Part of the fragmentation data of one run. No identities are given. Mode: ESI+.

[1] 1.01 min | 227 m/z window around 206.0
++++ >70%	55.055 95.054 100.116
+++ 30-70%	53.039 57.070 65.039 67.054 79.059 81.077 91.060

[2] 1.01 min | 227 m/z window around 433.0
++++ >70%	91.060 91.063
+++ 30-70%	55.055 57.070 71.086 85.108 98.988 143.016 149.024 172.116

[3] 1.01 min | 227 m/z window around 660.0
++++ >70%	91.063
+++ 30-70%	73.047 91.059 167.056 299.062 355.070 429.089
++ 10-30%	57.070 210.426 239.095

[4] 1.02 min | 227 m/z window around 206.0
++++ >70%	55.055 95.054 100.116
+++ 30-70%	53.039 57.070 65.039 67.054 79.059 81.077 91.060

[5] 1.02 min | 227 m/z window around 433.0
++++ >70%	91.059 91.063
+++ 30-70%	55.055 57.070 71.086 98.988 143.016 149.023 172.116
++ 10-30%	79.059

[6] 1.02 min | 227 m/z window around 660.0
++++ >70%	91.063
+++ 30-70%	73.047 91.059 167.056 355.070
++ 10-30%	57.070 239.095 299.062 356.071 429.089

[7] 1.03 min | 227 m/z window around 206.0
++++ >70%	55.055 100.116
+++ 30-70%	53.039 57.070 65.039 67.054 79.059 81.077 91.060 95.054

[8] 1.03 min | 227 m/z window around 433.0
++++ >70%	91.060 91.063
+++ 30-70%	55.055 57.070 71.086 98.988 143.016 149.024 172.116
++ 10-30%	105.071

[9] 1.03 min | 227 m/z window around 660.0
++++ >70%	91.063
+++ 30-70%	73.047 91.059 167.056 355.070
++ 10-30%	57.070 237.079 239.095 299.062 429.088

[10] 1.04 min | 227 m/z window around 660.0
++++ >70%	133.028
+++ 30-70%	248.022
++ 10-30%	230.995 363.016 478.010
+ <10%	116.001 135.024 137.983 250.017 593.004

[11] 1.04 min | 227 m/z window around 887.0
++++ >70%	133.028 248.022
+++ 30-70%	363.016
++ 10-30%	230.995 478.010 535.507 593.003 650.500
+ <10%	594.002 707.998

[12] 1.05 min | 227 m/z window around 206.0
++++ >70%	75.025 193.013
+++ 30-70%	55.018 65.039 74.015 85.035 103.020 111.044 113.023 116.001

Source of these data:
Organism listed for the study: Air samples (PM2.5)
Mass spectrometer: Q Exactive HF-X
Preparation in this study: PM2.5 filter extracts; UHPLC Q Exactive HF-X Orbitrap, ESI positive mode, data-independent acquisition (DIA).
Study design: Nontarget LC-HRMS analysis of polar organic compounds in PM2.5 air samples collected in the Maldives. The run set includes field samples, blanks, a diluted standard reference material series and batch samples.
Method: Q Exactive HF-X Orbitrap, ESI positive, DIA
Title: MCOH LC-Orbitrap HRMS ESI+ POC Dataset
